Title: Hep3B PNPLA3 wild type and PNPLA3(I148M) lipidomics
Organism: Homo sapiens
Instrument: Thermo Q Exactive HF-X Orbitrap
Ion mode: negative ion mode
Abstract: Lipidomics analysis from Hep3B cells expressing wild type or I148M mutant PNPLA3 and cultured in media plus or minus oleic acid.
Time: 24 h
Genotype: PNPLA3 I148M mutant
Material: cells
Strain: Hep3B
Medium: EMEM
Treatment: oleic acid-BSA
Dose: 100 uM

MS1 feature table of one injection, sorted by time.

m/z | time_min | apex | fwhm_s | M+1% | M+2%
303.9135 | 20.48 | 5.3e4 | 23 | - | -
300.9018 | 20.48 | 4.4e4 | 19 | - | -
248.9450 | 20.49 | 2.6e5 | 22 | - | -
367.9066 | 20.49 | 1.0e5 | 24 | - | -
396.8909 | 20.49 | 4.8e4 | 21 | - | -
297.0589 | 20.49 | 4.8e4 | 14 | - | -
240.9284 | 20.49 | 4.6e4 | 19 | - | -
464.9547 | 20.49 | 4.5e4 | 19 | - | -
243.9465 | 20.49 | 4.5e4 | 18 | - | -
529.4721 | 20.49 | 4.3e4 | 22 | - | -
272.0193 | 20.49 | 4.2e4 | 14 | - | -
615.5022 | 20.49 | 3.8e4 | 5 | - | -
238.9315 | 20.51 | 1.8e5 | 21 | - | -
204.9699 | 20.51 | 1.6e5 | 21 | - | -
727.5996 | 20.51 | 4.6e4 | 23 | - | -
378.9184 | 20.52 | 3.1e5 | 22 | - | -
583.5303 | 20.52 | 2.2e5 | 21 | 51 | 14
446.9057 | 20.52 | 1.9e5 | 21 | - | -
374.9067 | 20.52 | 1.2e5 | 17 | - | -
470.9719 | 20.52 | 1.1e5 | 18 | - | -
744.5978 | 20.52 | 4.9e4 | 23 | - | -
318.9518 | 20.52 | 3.9e4 | 13 | - | -
582.5312 | 20.52 | 3.8e4 | 22 | - | -
527.4668 | 20.54 | 3.7e5 | 22 | - | -
504.9365 | 20.54 | 2.4e5 | 10 | - | -
306.9189 | 20.54 | 1.7e5 | 20 | - | -
621.6192 | 20.54 | 1.5e5 | 91 | - | -
332.9219 | 20.54 | 1.5e5 | 21 | - | -
656.8850 | 20.54 | 1.1e5 | 11 | - | -
588.8978 | 20.54 | 1.0e5 | 17 | - | -
348.9540 | 20.54 | 9.2e4 | 22 | - | -
538.9594 | 20.54 | 8.6e4 | 20 | - | -
485.4197 | 20.54 | 8.1e4 | 23 | - | -
333.9380 | 20.54 | 7.8e4 | 19 | - | -
386.9396 | 20.54 | 6.8e4 | 19 | - | -
472.9166 | 20.54 | 4.9e4 | 23 | - | -
453.9261 | 20.54 | 4.9e4 | 17 | - | -
556.8812 | 20.54 | 4.3e4 | 17 | - | -
488.8937 | 20.54 | 4.2e4 | 5 | - | -
581.1378 | 20.54 | 4.2e4 | 14 | - | -
206.9420 | 20.54 | 4.0e4 | 9 | - | -
392.9560 | 20.54 | 3.7e4 | 17 | - | -
499.4354 | 20.55 | 2.4e5 | 22 | - | -
274.9765 | 20.55 | 1.7e5 | 20 | - | -
214.4917 | 20.55 | 7.4e4 | 7 | - | -
410.9514 | 20.55 | 5.2e4 | 16 | - | -
298.9573 | 20.55 | 4.4e4 | 23 | - | -
202.9284 | 20.57 | 3.2e5 | 21 | - | -
639.5928 | 20.57 | 1.2e5 | 21 | - | -
556.5015 | 20.57 | 1.2e5 | 22 | - | -
296.8929 | 20.57 | 7.8e4 | 12 | - | -
667.6236 | 20.57 | 7.3e4 | 22 | - | -
713.6201 | 20.57 | 6.0e4 | 23 | 59 | -
266.9323 | 20.57 | 6.0e4 | 24 | - | -
330.9934 | 20.57 | 5.0e4 | 8 | - | -
486.4231 | 20.57 | 4.7e4 | 12 | - | -
265.9506 | 20.57 | 4.3e4 | 20 | - | -
216.9806 | 20.57 | 3.8e4 | 8 | - | -
1005.8131 | 20.58 | 2.5e5 | 4 | 58 | 26
286.0267 | 20.58 | 1.6e5 | 22 | - | -
204.9399 | 20.58 | 8.4e4 | 23 | - | -
214.4877 | 20.58 | 8.2e4 | 5 | - | -
468.4502 | 20.58 | 7.1e4 | 26 | - | -
218.8776 | 20.58 | 6.9e4 | 22 | - | -
457.3883 | 20.58 | 5.9e4 | 22 | - | -
597.5462 | 20.58 | 3.9e4 | 23 | - | -
267.0100 | 20.59 | 1.7e5 | 23 | - | -
813.5979 | 20.59 | 1.0e5 | 20 | - | -
387.1022 | 20.59 | 4.7e4 | 23 | - | -
330.0358 | 20.59 | 4.4e4 | 6 | - | -
328.9802 | 20.59 | 4.4e4 | 21 | - | -
611.5618 | 20.61 | 1.6e5 | 20 | 47 | -
979.7968 | 20.61 | 1.4e5 | 7 | 69 | 26
701.5838 | 20.61 | 1.4e5 | 22 | 46 | -
248.9797 | 20.61 | 1.1e5 | 22 | - | -
581.5277 | 20.61 | 8.1e4 | 22 | - | -
308.9159 | 20.61 | 7.0e4 | 18 | - | -
407.1687 | 20.61 | 5.7e4 | 20 | - | -
956.8648 | 20.61 | 5.3e4 | 6 | 60 | -
273.9804 | 20.61 | 4.9e4 | 9 | - | -
930.8479 | 20.61 | 4.8e4 | 7 | 53 | -
805.5795 | 20.61 | 4.6e4 | 7 | - | -
345.0551 | 20.61 | 4.4e4 | 6 | - | -
352.9881 | 20.61 | 4.3e4 | 7 | - | -
609.5584 | 20.63 | 1.1e5 | 23 | 35 | -
500.4386 | 20.63 | 9.4e4 | 23 | - | -
606.9474 | 20.63 | 5.3e4 | 16 | - | -
288.1397 | 20.63 | 5.3e4 | 9 | - | -
248.9263 | 20.63 | 4.6e4 | 7 | - | -
376.9036 | 20.63 | 4.3e4 | 16 | - | -
280.9666 | 20.63 | 3.9e4 | 22 | - | -
958.8798 | 20.64 | 1.0e5 | 5 | 59 | -
650.6540 | 20.64 | 7.6e4 | 24 | - | -
622.6227 | 20.64 | 7.0e4 | 26 | - | -
260.9161 | 20.64 | 4.5e4 | 5 | - | -
227.9665 | 20.66 | 4.5e4 | 19 | - | -
404.9290 | 20.67 | 1.3e5 | 14 | - | -
953.7815 | 20.69 | 3.0e5 | 5 | 67 | -
225.0073 | 20.69 | 1.1e5 | 10 | - | -
336.9415 | 20.69 | 1.1e5 | 12 | - | -
919.7530 | 20.69 | 8.0e4 | 6 | 75 | -
215.0045 | 20.69 | 7.6e4 | 13 | - | -
1814.5599 | 20.69 | 5.1e4 | 4 | 133 | 86
257.0518 | 20.72 | 3.9e4 | 9 | - | -
268.9543 | 20.73 | 4.6e4 | 29 | - | -
921.7546 | 20.73 | 4.1e4 | 6 | - | -
217.0002 | 20.75 | 4.2e4 | 8 | - | -
299.0262 | 20.75 | 4.2e4 | 8 | - | -
955.7970 | 20.76 | 2.7e5 | 5 | 64 | 27
893.7372 | 20.76 | 5.9e4 | 5 | - | -
267.0099 | 20.81 | 1.7e5 | 17 | - | -
429.1504 | 20.81 | 6.0e4 | 10 | - | -
228.9633 | 20.81 | 4.4e4 | 35 | - | -
378.9183 | 20.82 | 3.0e5 | 16 | - | -
204.9699 | 20.82 | 1.6e5 | 16 | - | -
238.9316 | 20.82 | 1.4e5 | 20 | - | -
247.8197 | 20.82 | 1.0e5 | 13 | - | -
250.1085 | 20.82 | 1.0e5 | 13 | - | -
695.6545 | 20.82 | 6.3e4 | 19 | - | -
371.9009 | 20.82 | 5.0e4 | 16 | - | -
298.9572 | 20.82 | 4.4e4 | 15 | - | -
356.1439 | 20.82 | 3.7e4 | 9 | - | -
472.9168 | 20.84 | 4.2e4 | 19 | - | -
453.9259 | 20.84 | 4.2e4 | 19 | - | -
328.9803 | 20.84 | 3.7e4 | 19 | - | -
446.9057 | 20.85 | 1.8e5 | 18 | - | -
357.0111 | 20.85 | 5.7e4 | 15 | - | -
396.9676 | 20.85 | 5.1e4 | 11 | - | -
610.5614 | 20.85 | 5.0e4 | 21 | - | -
306.9189 | 20.87 | 1.9e5 | 15 | - | -
214.4887 | 20.87 | 8.9e4 | 7 | - | -
248.9449 | 20.88 | 2.5e5 | 16 | - | -
385.9388 | 20.88 | 2.5e5 | 19 | - | -
400.9091 | 20.88 | 1.4e5 | 19 | - | -
374.9066 | 20.88 | 1.4e5 | 18 | - | -
584.5329 | 20.88 | 1.2e5 | 19 | - | -
513.4516 | 20.88 | 1.1e5 | 23 | - | -
430.0689 | 20.88 | 9.5e4 | 20 | - | -
636.6382 | 20.88 | 6.3e4 | 25 | - | -
532.9423 | 20.88 | 5.2e4 | 13 | - | -
297.0589 | 20.88 | 4.7e4 | 17 | - | -
364.8798 | 20.88 | 4.3e4 | 4 | - | -
436.8769 | 20.88 | 3.9e4 | 14 | - | -
317.2317 | 20.88 | 3.7e4 | 5 | - | -
332.9218 | 20.89 | 1.5e5 | 16 | - | -
248.9316 | 20.89 | 7.7e4 | 14 | - | -
376.9035 | 20.89 | 4.6e4 | 17 | - | -
300.9020 | 20.89 | 4.5e4 | 13 | - | -
1012.8745 | 20.89 | 4.3e4 | 21 | - | -
286.0268 | 20.91 | 1.7e5 | 22 | - | -
470.9720 | 20.91 | 1.1e5 | 18 | - | -
468.8964 | 20.91 | 9.8e4 | 18 | - | -
296.8928 | 20.91 | 8.3e4 | 19 | - | -
203.9405 | 20.91 | 4.6e4 | 20 | - | -
241.9959 | 20.91 | 4.6e4 | 20 | - | -
240.9284 | 20.91 | 4.4e4 | 20 | - | -
402.9845 | 20.92 | 1.9e5 | 19 | - | -
348.9540 | 20.92 | 8.9e4 | 20 | - | -
386.9395 | 20.92 | 6.8e4 | 14 | - | -
435.8938 | 20.92 | 5.8e4 | 19 | - | -
668.6269 | 20.92 | 4.5e4 | 20 | - | -
394.8918 | 20.92 | 4.2e4 | 12 | - | -
396.8910 | 20.92 | 3.8e4 | 17 | - | -
248.8925 | 20.94 | 9.2e4 | 8 | - | -
430.9283 | 20.94 | 5.6e4 | 19 | - | -
330.0359 | 20.94 | 4.3e4 | 10 | - | -
649.6506 | 20.96 | 1.3e5 | 44 | - | -
436.9492 | 20.96 | 9.9e4 | 19 | - | -
464.9547 | 20.96 | 5.8e4 | 12 | - | -
265.9506 | 20.96 | 4.8e4 | 19 | - | -
723.6854 | 20.96 | 4.6e4 | 20 | - | -
439.8881 | 20.96 | 4.0e4 | 18 | - | -
503.8816 | 20.96 | 3.7e4 | 12 | - | -
583.5304 | 20.97 | 2.2e5 | 20 | - | -
663.6662 | 20.97 | 9.9e4 | 55 | - | -
333.9379 | 20.97 | 8.8e4 | 18 | - | -
248.9844 | 20.97 | 8.3e4 | 13 | - | -
1011.8708 | 20.97 | 7.6e4 | 19 | - | -
541.4832 | 20.97 | 7.5e4 | 22 | - | -
569.5143 | 20.97 | 6.2e4 | 19 | - | -
582.8802 | 20.97 | 6.2e4 | 16 | - | -
273.9804 | 20.97 | 5.9e4 | 19 | - | -
488.8931 | 20.97 | 4.7e4 | 14 | - | -
368.8894 | 20.97 | 4.5e4 | 16 | - | -
460.9433 | 20.97 | 4.1e4 | 15 | - | -
738.5820 | 20.97 | 4.0e4 | 12 | - | -
504.9364 | 20.98 | 3.4e5 | 17 | 11 | -
536.8839 | 20.98 | 1.9e5 | 18 | - | -
514.8929 | 20.98 | 1.2e5 | 18 | - | -
667.6234 | 20.98 | 8.2e4 | 20 | - | -
308.9160 | 20.98 | 7.7e4 | 13 | - | -
367.9606 | 20.98 | 5.7e4 | 17 | - | -
556.8802 | 20.98 | 4.9e4 | 15 | - | -
546.9262 | 20.98 | 4.6e4 | 13 | - | -
566.9025 | 20.98 | 4.1e4 | 14 | - | -
249.0361 | 21.00 | 9.8e4 | 16 | - | -
401.9253 | 21.00 | 6.6e4 | 15 | - | -
606.9471 | 21.00 | 6.6e4 | 16 | - | -
280.8983 | 21.00 | 5.6e4 | 18 | - | -
369.9648 | 21.00 | 4.2e4 | 17 | - | -
